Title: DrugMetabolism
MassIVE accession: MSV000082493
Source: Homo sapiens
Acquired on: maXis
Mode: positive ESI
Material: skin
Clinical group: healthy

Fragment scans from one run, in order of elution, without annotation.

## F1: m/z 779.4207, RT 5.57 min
81.0653 = 6
115.0699 = 6
165.0608 = 6
185.1087 = 7
212.1247 = 8
229.1437 = 7
265.2499 = 6
313.2687 = 6
337.1041 = 22
338.1158 = 9
363.1766 = 6
391.3273 = 8
437.2298 = 13
466.3453 = 6
471.3301 = 9
475.3121 = 6
479.3637 = 6
488.3004 = 9
659.4698 = 41
660.4587 = 16
660.5052 = 11
677.4763 = 16
678.4789 = 44
679.4940 = 13
680.4913 = 6
699.4498 = 12
700.5549 = 6
766.9893 = 6
775.4129 = 9
775.5295 = 47
776.5480 = 81
777.4045 = 11
777.5300 = 42
777.5550 = 46
777.8528 = 6
779.4204 = 999

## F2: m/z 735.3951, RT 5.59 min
133.0850 = 8
177.1159 = 5
183.0941 = 5
209.1091 = 7
227.1206 = 6
261.1111 = 19
263.2346 = 6
309.1281 = 7
313.6983 = 6
337.1884 = 6
365.1406 = 8
403.3546 = 7
421.3495 = 6
429.2803 = 6
495.3676 = 8
503.3544 = 6
525.3486 = 6
554.8889 = 7
566.4515 = 6
615.4415 = 46
616.4257 = 8
620.4288 = 6
633.4556 = 7
634.4619 = 16
635.4525 = 10
654.4944 = 6
655.5015 = 21
656.4979 = 7
731.4905 = 52
731.9642 = 7
732.4844 = 45
732.5397 = 39
732.6216 = 7
733.4059 = 6
733.5102 = 56
735.3939 = 999

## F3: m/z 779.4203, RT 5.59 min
117.0869 = 7
139.1495 = 7
221.1365 = 6
281.2410 = 6
295.2218 = 6
337.1043 = 9
399.3261 = 10
465.3144 = 7
469.3435 = 6
542.3073 = 6
553.3915 = 6
562.6787 = 6
578.4944 = 9
582.4733 = 6
596.5214 = 10
616.8461 = 9
633.4757 = 6
655.4951 = 6
659.4673 = 29
660.4762 = 13
673.4612 = 8
677.4811 = 23
678.4907 = 25
678.7516 = 7
679.5040 = 18
699.5223 = 11
700.5245 = 11
732.5039 = 6
763.5300 = 7
775.5194 = 93
776.5212 = 97
777.4000 = 11
777.4388 = 8
777.5385 = 92
777.6197 = 10
779.4183 = 999

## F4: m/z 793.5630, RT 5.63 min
101.0571 = 25
101.0902 = 34
126.0802 = 27
162.1182 = 23
183.8098 = 28
184.0707 = 73
195.8041 = 29
197.1252 = 29
233.1823 = 29
259.2106 = 28
273.2165 = 23
281.0616 = 31
337.1017 = 53
438.2889 = 26
444.3347 = 26
461.2642 = 25
463.3921 = 36
465.3433 = 31
477.3616 = 27
496.3401 = 34
509.3489 = 28
524.3273 = 24
623.3646 = 26
692.4289 = 25
723.8242 = 23
724.3590 = 24
750.9030 = 26
768.9666 = 43
789.4797 = 24
789.5701 = 184
789.7823 = 28
790.4990 = 40
790.5668 = 130
791.4687 = 56
791.5379 = 106
793.5628 = 999

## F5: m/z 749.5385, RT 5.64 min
137.1421 = 14
139.1218 = 15
147.0269 = 19
179.1444 = 18
189.1652 = 15
229.1713 = 19
239.1189 = 21
266.1634 = 18
273.0946 = 17
299.2812 = 21
304.2423 = 17
308.1121 = 15
309.2593 = 16
337.1107 = 30
351.1846 = 18
355.2264 = 16
359.3023 = 19
363.1709 = 18
364.9550 = 15
423.3644 = 21
463.3336 = 14
478.3025 = 15
479.3602 = 20
491.1285 = 20
570.4286 = 14
601.4183 = 18
666.4155 = 14
711.5106 = 14
745.5274 = 44
745.5857 = 19
746.5056 = 69
746.5481 = 107
747.4846 = 31
747.5536 = 66
749.5376 = 999

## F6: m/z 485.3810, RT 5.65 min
95.0799 = 8
97.0969 = 13
109.1004 = 9
128.0579 = 9
133.0935 = 10
137.0942 = 8
157.1180 = 9
160.9451 = 8
163.0742 = 11
164.0966 = 9
173.1363 = 8
181.1179 = 8
187.1454 = 10
189.1163 = 8
189.9786 = 9
199.1327 = 16
212.1089 = 9
309.2130 = 9
333.1265 = 9
338.3430 = 9
341.2514 = 10
349.2928 = 10
351.3262 = 9
369.2874 = 8
374.1705 = 14
377.3441 = 8
395.2589 = 9
439.3081 = 8
441.7171 = 10
443.0817 = 9
466.3911 = 12
467.4246 = 9
482.3701 = 19
483.2752 = 10
483.3682 = 29
485.3814 = 999

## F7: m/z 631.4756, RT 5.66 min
117.0865 = 16
133.0836 = 20
153.1384 = 13
175.1368 = 13
185.1109 = 15
186.1234 = 17
213.2252 = 13
254.1451 = 14
263.1258 = 15
281.2698 = 14
283.2560 = 19
299.0654 = 21
311.2664 = 13
323.2361 = 21
333.1940 = 14
345.2028 = 13
351.2206 = 17
355.0729 = 24
372.0980 = 19
421.2440 = 14
425.3367 = 17
425.3752 = 22
514.3885 = 14
543.3838 = 15
575.0646 = 14
596.2333 = 17
627.9186 = 48
628.3533 = 15
628.4166 = 30
628.4608 = 23
628.5216 = 15
628.8914 = 18
629.3737 = 16
629.4391 = 59
629.4648 = 57
631.4735 = 999

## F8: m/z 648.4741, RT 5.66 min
99.0779 = 159
101.0892 = 67
108.0814 = 53
117.0882 = 730
118.0920 = 90
137.1040 = 432
149.1317 = 67
157.1210 = 78
159.1384 = 75
166.1271 = 336
174.1516 = 51
175.1311 = 614
178.0844 = 51
204.1518 = 159
207.1048 = 87
215.1417 = 53
217.1070 = 50
233.1736 = 570
262.2022 = 92
278.9901 = 106
279.1229 = 62
291.2169 = 242
335.0520 = 120
337.1075 = 999
338.1043 = 219
385.2734 = 62
407.3038 = 56
456.1924 = 53
465.2017 = 68
497.3882 = 56
644.4786 = 56
645.3994 = 160
645.4704 = 245
646.4095 = 62
646.4542 = 82
646.4910 = 171

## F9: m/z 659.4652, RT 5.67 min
81.0272 = 236
101.0929 = 147
115.0733 = 159
117.0879 = 684
118.0921 = 98
157.1028 = 270
159.1376 = 120
175.1301 = 375
177.1149 = 144
186.1245 = 999
206.1415 = 200
213.1087 = 128
215.1448 = 516
233.1746 = 296
244.1653 = 351
273.1850 = 281
291.2180 = 140
302.2041 = 130
302.7070 = 149
331.2068 = 115
371.2405 = 104
389.2567 = 130
401.2231 = 106
447.2954 = 228
469.3503 = 99
483.3671 = 187
505.3350 = 248
621.4147 = 109
639.4389 = 121
656.4122 = 381
656.4962 = 127
656.5293 = 197
657.0876 = 131
657.4160 = 222
657.4888 = 518
657.5340 = 171

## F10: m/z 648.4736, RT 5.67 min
87.0393 = 99
99.0758 = 171
101.0909 = 97
108.0832 = 361
115.0730 = 277
117.0877 = 869
118.0900 = 67
119.0967 = 55
137.1038 = 389
146.1160 = 97
157.1203 = 190
159.1329 = 60
166.1260 = 526
175.1312 = 999
176.1358 = 78
195.1493 = 99
204.1559 = 271
207.0954 = 59
224.1716 = 57
233.1762 = 471
234.1782 = 55
249.1459 = 71
262.1978 = 104
337.1057 = 486
338.1086 = 197
349.2536 = 60
389.2459 = 55
407.3005 = 78
484.3562 = 70
599.4484 = 57
644.4751 = 71
644.9445 = 62
645.3734 = 71
645.4465 = 162
645.4933 = 203
646.4332 = 182

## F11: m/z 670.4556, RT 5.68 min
127.1509 = 11
133.0812 = 14
157.1189 = 20
173.0811 = 12
186.1210 = 20
197.0078 = 19
233.1696 = 17
247.2586 = 10
271.0836 = 18
273.1874 = 27
302.2086 = 13
302.7044 = 10
312.2966 = 12
331.7323 = 10
332.2151 = 12
365.1476 = 11
389.2440 = 13
411.2386 = 12
429.0905 = 11
495.3900 = 13
513.3380 = 12
563.3881 = 11
580.0076 = 12
589.4465 = 11
633.5352 = 13
655.4882 = 11
667.3989 = 17
667.4593 = 39
667.5081 = 53
667.5804 = 18
667.6475 = 16
668.4742 = 50
670.4532 = 999

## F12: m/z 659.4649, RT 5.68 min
81.0271 = 494
99.0765 = 179
101.0917 = 147
117.0885 = 999
157.1021 = 280
157.1189 = 173
175.1300 = 663
186.1229 = 957
206.1394 = 154
213.1093 = 212
215.1437 = 973
227.1292 = 106
233.1749 = 276
244.1634 = 436
273.1870 = 272
291.2152 = 191
302.2082 = 125
313.2031 = 173
331.2108 = 266
371.2401 = 130
383.2084 = 231
389.2549 = 290
390.2539 = 122
401.2148 = 177
447.2906 = 163
448.2922 = 144
505.3350 = 251
561.3501 = 105
563.3724 = 237
621.4167 = 295
639.4443 = 229
640.4536 = 99
656.4212 = 126
657.4457 = 310
657.4867 = 603
659.4610 = 273

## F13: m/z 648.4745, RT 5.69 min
87.0392 = 125
99.0772 = 119
101.0931 = 139
108.0827 = 671
115.0731 = 245
117.0880 = 672
135.1010 = 72
137.1038 = 579
146.1080 = 65
157.1192 = 139
166.1225 = 348
175.1317 = 999
176.1358 = 111
195.1475 = 248
204.1541 = 462
215.1739 = 54
224.1669 = 56
233.1746 = 582
234.1793 = 79
251.1820 = 72
262.1981 = 217
291.2212 = 232
291.7293 = 92
292.2188 = 64
309.2305 = 174
337.1058 = 444
338.1083 = 102
349.2660 = 103
367.2765 = 81
425.3062 = 137
426.3155 = 62
463.3239 = 58
483.3575 = 83
645.3783 = 60
645.4395 = 182
646.4670 = 174

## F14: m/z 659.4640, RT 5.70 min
81.0264 = 357
99.0775 = 342
101.0923 = 142
115.0737 = 291
117.0891 = 707
118.0912 = 138
133.0841 = 164
157.1009 = 337
157.1199 = 231
175.1335 = 387
176.1366 = 146
185.1133 = 177
186.1234 = 899
215.1431 = 999
233.1738 = 718
244.1658 = 585
273.1877 = 585
302.2069 = 192
302.7063 = 226
331.2170 = 149
331.7346 = 118
389.2521 = 704
445.2784 = 162
447.2900 = 367
505.3345 = 355
506.3385 = 195
563.3786 = 174
564.3799 = 133
619.3954 = 113
621.4155 = 231
656.4515 = 115
657.4861 = 986
659.4702 = 318

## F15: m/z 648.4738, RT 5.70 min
79.0594 = 89
87.0386 = 124
99.0779 = 188
101.0945 = 84
102.0971 = 77
108.0832 = 715
115.0703 = 273
117.0880 = 999
133.0842 = 61
137.1046 = 594
157.1190 = 320
166.1246 = 385
173.1165 = 58
175.1315 = 800
176.1332 = 76
195.1496 = 186
204.1551 = 298
215.1700 = 87
224.1662 = 103
233.1751 = 581
234.1772 = 65
262.1945 = 335
291.2159 = 284
300.1179 = 55
309.2262 = 65
333.2034 = 90
337.1059 = 981
338.1108 = 178
349.2594 = 125
367.2672 = 89
378.7806 = 57
425.3282 = 95
645.4266 = 121
645.4887 = 240
646.4539 = 110
646.4947 = 189

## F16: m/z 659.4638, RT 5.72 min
81.0257 = 145
99.0771 = 293
115.0727 = 731
117.0894 = 364
157.0988 = 343
173.1163 = 99
175.1309 = 266
185.1152 = 452
186.1234 = 999
197.1252 = 149
206.1384 = 110
214.1377 = 182
215.1468 = 564
231.1542 = 152
233.1757 = 201
234.1813 = 103
243.1607 = 218
244.1650 = 340
273.1891 = 302
291.2150 = 183
302.2062 = 170
302.7121 = 120
311.1819 = 104
313.2033 = 110
331.2280 = 119
371.2414 = 126
387.2384 = 150
389.2556 = 315
447.2922 = 313
503.3173 = 135
505.3388 = 337
506.3413 = 119
563.3723 = 255
621.4171 = 212
656.4700 = 171
657.4886 = 855

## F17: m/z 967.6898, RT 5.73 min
173.1496 = 7
884.5908 = 5
963.7418 = 18
964.7233 = 9
965.6634 = 7
967.6881 = 999

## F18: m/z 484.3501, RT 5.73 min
81.0271 = 675
115.1097 = 982
116.1121 = 159
117.0887 = 481
133.0936 = 117
159.1376 = 194
173.1522 = 999
185.1349 = 526
193.1446 = 145
209.1214 = 196
214.1583 = 182
225.1138 = 125
231.1953 = 341
233.1688 = 140
265.1032 = 102
272.1949 = 100
289.2326 = 114
311.2174 = 222
327.2877 = 111
331.2132 = 102
347.2727 = 100
355.2481 = 131
365.1126 = 100
369.2516 = 154
371.2480 = 159
387.2727 = 154
425.3387 = 125
429.2816 = 131
445.3184 = 102
452.3577 = 97
481.2845 = 128
481.3671 = 492
482.3697 = 322

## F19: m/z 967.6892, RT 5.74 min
173.1526 = 5
175.1315 = 6
963.7380 = 12
964.7385 = 11
965.6680 = 7
967.6884 = 999

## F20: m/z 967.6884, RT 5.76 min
430.0950 = 5
963.7435 = 19
964.7431 = 7
965.6161 = 5
965.6790 = 12
965.7473 = 7
967.6905 = 999

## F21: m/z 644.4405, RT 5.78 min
81.0251 = 708
87.0404 = 999
88.0419 = 272
101.0922 = 236
108.0831 = 890
115.0740 = 266
117.0844 = 932
123.0391 = 218
144.0762 = 236
157.1147 = 212
159.1324 = 309
165.1650 = 212
166.1256 = 363
175.1310 = 381
177.1203 = 218
196.1395 = 236
200.1193 = 986
215.1467 = 381
229.1415 = 956
233.1731 = 454
261.1671 = 321
280.1817 = 242
319.2124 = 218
341.1920 = 290
360.2030 = 224
389.2466 = 327
417.2417 = 406
423.3579 = 248
476.2704 = 218
515.3256 = 218
539.3531 = 230
641.3450 = 248
641.4540 = 999
641.9148 = 297
642.4504 = 666
642.7031 = 266

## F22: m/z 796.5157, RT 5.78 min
143.0842 = 72
143.1057 = 44
144.0734 = 48
161.1320 = 40
177.1301 = 42
195.0992 = 46
227.2308 = 52
228.0665 = 53
230.1296 = 41
238.1713 = 48
321.2154 = 40
337.1042 = 359
338.1066 = 75
353.3214 = 54
365.1309 = 67
405.3594 = 42
410.2567 = 46
429.2839 = 42
438.2896 = 47
481.3595 = 132
493.3532 = 43
585.4623 = 47
792.5803 = 78
793.4427 = 96
793.5466 = 143
793.5927 = 79
793.7463 = 51
793.9421 = 41
794.0417 = 99
794.4454 = 110
794.5278 = 191
794.5718 = 135
794.6364 = 105
794.6749 = 78
794.9981 = 84
796.5168 = 999

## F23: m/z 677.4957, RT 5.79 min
87.0380 = 141
99.0773 = 261
101.0938 = 201
108.0833 = 637
115.0734 = 337
117.0876 = 815
118.0934 = 99
137.1049 = 124
157.1217 = 122
159.1391 = 143
166.1274 = 511
175.1319 = 949
175.1597 = 79
176.1499 = 93
204.1547 = 385
209.1174 = 81
233.1747 = 962
234.1838 = 163
235.1398 = 97
252.1783 = 83
262.1903 = 149
291.2181 = 480
292.2217 = 89
309.1706 = 116
337.1036 = 589
338.1084 = 91
365.1341 = 999
366.1383 = 248
367.2732 = 79
410.3522 = 83
425.3079 = 124
489.3189 = 83
674.3971 = 114
674.4775 = 238
675.4614 = 430
675.9689 = 83

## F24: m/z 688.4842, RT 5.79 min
81.0263 = 263
99.0771 = 174
115.0719 = 83
117.0881 = 673
133.0993 = 78
157.1055 = 227
175.1311 = 381
186.1226 = 999
204.1591 = 80
206.1431 = 91
214.1325 = 129
215.1453 = 412
233.1701 = 245
244.1657 = 339
273.1883 = 282
291.2169 = 135
313.2048 = 91
331.7321 = 113
371.2440 = 91
389.2678 = 224
390.2511 = 91
390.2811 = 130
429.2847 = 118
447.2920 = 259
505.3387 = 154
506.3497 = 104
563.3782 = 75
621.4123 = 171
622.4225 = 85
661.4532 = 121
679.4649 = 132
680.4684 = 80
685.4692 = 343
686.4611 = 195
688.4753 = 205

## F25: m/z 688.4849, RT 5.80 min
81.0278 = 108
89.0549 = 144
99.0758 = 291
101.0927 = 90
117.0874 = 599
133.0824 = 190
157.1026 = 255
175.1329 = 503
177.1111 = 161
186.1238 = 628
204.1523 = 146
206.1389 = 89
215.1443 = 666
233.1770 = 398
244.1646 = 846
264.1841 = 88
273.1868 = 712
291.2186 = 135
302.2065 = 263
313.2033 = 212
331.2161 = 114
371.2341 = 114
389.2511 = 376
447.2888 = 413
505.3319 = 235
506.3424 = 264
563.3776 = 216
619.4006 = 104
621.4113 = 218
622.4272 = 146
679.4555 = 249
680.4621 = 137
685.4747 = 450
686.4487 = 999
686.9527 = 449
688.4819 = 294

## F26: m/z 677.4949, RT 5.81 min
87.0393 = 136
99.0765 = 175
101.0946 = 79
108.0823 = 534
115.0715 = 229
117.0874 = 643
118.0908 = 76
137.1045 = 559
157.1234 = 193
159.1368 = 60
166.1273 = 262
175.1312 = 999
176.1345 = 130
195.1470 = 119
204.1549 = 450
207.1405 = 58
224.1673 = 63
231.1586 = 98
233.1742 = 898
262.1945 = 91
291.2180 = 210
292.2232 = 56
309.2292 = 61
321.2415 = 56
337.1040 = 267
349.2327 = 62
349.2603 = 53
365.1349 = 432
366.1395 = 136
367.2691 = 67
407.3079 = 67
425.3144 = 151
483.3525 = 75
541.3931 = 66
674.4956 = 52
675.4525 = 160

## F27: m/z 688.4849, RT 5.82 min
99.0766 = 63
117.0881 = 104
157.1026 = 63
175.1325 = 116
186.1237 = 145
215.1451 = 122
233.1755 = 47
244.1662 = 108
273.1879 = 93
302.2082 = 46
389.2530 = 52
505.3352 = 62
685.4745 = 45
686.4490 = 999
686.9508 = 659

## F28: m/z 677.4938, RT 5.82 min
87.0395 = 155
89.0526 = 63
99.0762 = 281
101.0922 = 88
108.0824 = 697
115.0715 = 162
117.0881 = 566
118.0881 = 74
133.0796 = 99
137.1045 = 605
157.1210 = 190
166.1264 = 580
173.1170 = 91
175.1314 = 999
176.1334 = 80
195.1471 = 143
204.1532 = 392
205.1599 = 64
217.1018 = 63
231.1446 = 60
233.1745 = 722
262.1992 = 319
291.2142 = 224
291.7148 = 71
309.1650 = 56
309.2255 = 79
337.1072 = 351
338.1060 = 64
349.2581 = 95
365.1354 = 557
366.1383 = 126
367.2727 = 100
407.2974 = 62
425.3159 = 109
675.4626 = 213
675.9291 = 85

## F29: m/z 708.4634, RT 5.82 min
85.0977 = 13
87.0410 = 21
99.0789 = 15
133.0833 = 19
134.0880 = 14
137.1054 = 15
144.0729 = 17
166.0901 = 17
175.1362 = 32
204.1534 = 18
233.1725 = 24
243.1632 = 12
262.2106 = 13
287.1554 = 11
291.2220 = 15
320.2401 = 12
337.1046 = 13
365.1370 = 72
366.1501 = 17
371.2383 = 12
601.4671 = 13
669.9606 = 12
697.4785 = 21
697.9681 = 31
705.4220 = 24
705.4814 = 20
705.5309 = 27
705.9020 = 12
705.9825 = 87
706.3806 = 13
706.4816 = 80
706.7833 = 12
708.4623 = 999

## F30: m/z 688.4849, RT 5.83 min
81.0263 = 46
117.0873 = 122
157.1019 = 75
175.1305 = 97
185.1164 = 52
186.1230 = 179
215.1436 = 138
233.1742 = 91
244.1664 = 105
273.1870 = 84
302.2083 = 57
389.2515 = 76
447.2939 = 67
505.3332 = 68
563.3774 = 40
621.4150 = 48
685.4870 = 66
686.4501 = 999
686.9526 = 764

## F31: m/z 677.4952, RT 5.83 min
87.0381 = 89
99.0756 = 137
101.0920 = 102
108.0826 = 523
115.0726 = 205
117.0870 = 550
118.0917 = 95
137.1043 = 503
144.0763 = 64
146.1116 = 46
157.1210 = 246
159.1363 = 52
166.0886 = 58
166.1262 = 340
173.1175 = 73
175.1322 = 999
176.1353 = 107
195.1502 = 142
204.1544 = 239
231.1580 = 50
233.1750 = 791
251.1838 = 50
262.1975 = 117
291.2166 = 317
309.2266 = 79
337.1051 = 205
349.2616 = 97
365.1355 = 498
366.1376 = 98
367.2720 = 68
407.3039 = 46
425.3132 = 70
483.3380 = 46
541.3986 = 101
599.4382 = 56
675.4510 = 113

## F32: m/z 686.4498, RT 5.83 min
81.0277 = 29
99.0762 = 36
101.0944 = 26
115.0737 = 52
117.0884 = 100
133.0854 = 33
157.1022 = 75
175.1317 = 91
185.1143 = 64
186.1239 = 172
206.1421 = 21
214.1375 = 36
215.1457 = 167
233.1765 = 59
243.1586 = 25
244.1651 = 91
273.1890 = 52
291.2143 = 39
302.2122 = 47
331.2185 = 23
387.2383 = 25
389.2532 = 76
445.2774 = 24
447.2926 = 88
487.3272 = 25
503.3178 = 23
505.3347 = 57
561.3535 = 23
562.3593 = 21
563.3727 = 35
621.4192 = 54
622.4437 = 22
679.4623 = 73
683.9741 = 85
684.4681 = 49
686.4497 = 999

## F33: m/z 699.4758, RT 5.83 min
87.0403 = 9
101.0908 = 11
115.0738 = 8
117.0864 = 15
133.0807 = 7
156.0951 = 8
175.1350 = 10
186.1225 = 10
210.1262 = 8
211.1136 = 7
243.1561 = 8
244.1703 = 12
255.1554 = 15
273.1889 = 8
331.2306 = 9
361.2369 = 8
379.2499 = 8
389.2531 = 7
423.3607 = 8
447.2901 = 22
505.3262 = 12
678.4907 = 8
679.4769 = 8
688.4812 = 10
688.9703 = 12
696.4377 = 11
696.5040 = 17
696.5562 = 11
696.9952 = 37
697.4565 = 24
697.5031 = 48
699.4764 = 999

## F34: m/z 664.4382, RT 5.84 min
83.0785 = 7
89.0571 = 13
99.0778 = 8
117.0884 = 27
133.0832 = 20
144.0751 = 20
177.1112 = 19
221.1442 = 10
233.1682 = 7
251.1849 = 9
254.1427 = 10
283.2835 = 7
311.2996 = 7
314.2489 = 9
325.2001 = 9
333.1970 = 11
363.2473 = 7
631.4424 = 12
643.5931 = 8
653.4418 = 9
661.3621 = 16
661.4521 = 19
661.9613 = 62
662.3590 = 8
662.4485 = 88
662.5195 = 17
664.4377 = 999

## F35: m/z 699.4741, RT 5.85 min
81.0289 = 16
133.0835 = 11
157.1004 = 13
174.1240 = 12
175.1343 = 10
186.1209 = 32
206.1400 = 12
221.1516 = 14
227.1276 = 12
233.1757 = 14
244.1680 = 15
272.7137 = 10
292.2322 = 14
302.2036 = 16
309.2702 = 9
311.1859 = 11
337.1026 = 10
353.2280 = 13
383.2285 = 13
411.2742 = 12
447.3034 = 14
505.3437 = 27
563.3763 = 20
674.4949 = 10
679.4711 = 10
688.4967 = 10
690.7618 = 10
696.4561 = 15
696.5129 = 14
696.5699 = 16
696.9943 = 33
697.4196 = 14
697.4767 = 29
697.5216 = 30
697.9576 = 14
699.4736 = 999

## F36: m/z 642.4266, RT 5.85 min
87.0403 = 7
89.0539 = 15
101.0569 = 14
117.0902 = 21
117.1167 = 6
133.0849 = 23
139.1126 = 6
155.0958 = 8
166.0867 = 15
166.1270 = 11
175.1272 = 8
177.1109 = 17
188.1012 = 20
199.1256 = 9
217.1045 = 7
221.1422 = 10
233.1685 = 8
234.1798 = 7
243.1518 = 7
276.1571 = 9
313.2844 = 7
325.1974 = 22
326.1971 = 7
333.1953 = 6
337.1145 = 13
377.2152 = 8
483.3558 = 7
630.4868 = 7
631.4395 = 12
631.9363 = 16
639.4105 = 10
639.4707 = 8
639.9500 = 42
640.3442 = 9
640.4507 = 34
642.4242 = 999

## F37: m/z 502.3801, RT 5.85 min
99.0781 = 94
101.0906 = 94
115.0712 = 109
115.1086 = 570
117.0886 = 999
125.1107 = 43
133.0842 = 83
143.1108 = 50
173.1524 = 435
174.1595 = 57
175.1310 = 349
176.1347 = 125
233.1767 = 205
277.1422 = 41
313.2802 = 69
361.3292 = 184
362.3431 = 46
420.2522 = 64
425.3021 = 42
499.3347 = 41
499.3931 = 708
500.3922 = 234

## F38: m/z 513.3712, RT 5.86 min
81.0268 = 665
101.0922 = 121
115.0775 = 51
115.1079 = 947
116.1138 = 54
117.0877 = 474
123.0416 = 46
145.1177 = 50
173.1517 = 999
174.1527 = 75
175.1335 = 175
185.1333 = 552
214.1558 = 517
231.1942 = 284
232.1992 = 63
233.1752 = 137
243.1721 = 105
272.1949 = 70
289.2332 = 105
311.2154 = 76
348.2766 = 55
355.2760 = 42
369.2614 = 67
371.2398 = 117
387.2733 = 46
427.3058 = 93
485.3448 = 80
487.3158 = 97
511.3940 = 82
513.3665 = 86

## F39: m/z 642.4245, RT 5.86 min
89.0551 = 25
101.0552 = 10
101.0900 = 9
117.0881 = 30
133.0836 = 9
137.1052 = 17
144.0763 = 14
155.1021 = 9
157.1174 = 7
166.0932 = 10
175.1461 = 8
177.1105 = 14
188.1048 = 15
210.1202 = 7
221.1389 = 19
232.1301 = 9
233.1701 = 10
243.1447 = 9
311.2985 = 12
325.2018 = 24
337.1059 = 12
338.1066 = 13
355.2598 = 8
377.2202 = 7
391.2992 = 8
421.2510 = 8
559.4127 = 8
631.4244 = 11
639.3829 = 7
639.4344 = 11
639.4828 = 13
639.9493 = 31
640.4460 = 52
640.5364 = 17
642.4246 = 999

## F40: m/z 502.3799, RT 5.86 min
115.0718 = 82
115.1090 = 534
117.0877 = 999
118.0896 = 110
151.0955 = 68
157.1235 = 64
173.1503 = 375
175.1316 = 480
176.1373 = 56
211.2458 = 42
233.1741 = 155
291.2197 = 65
361.3333 = 84
499.3960 = 441
500.4021 = 227
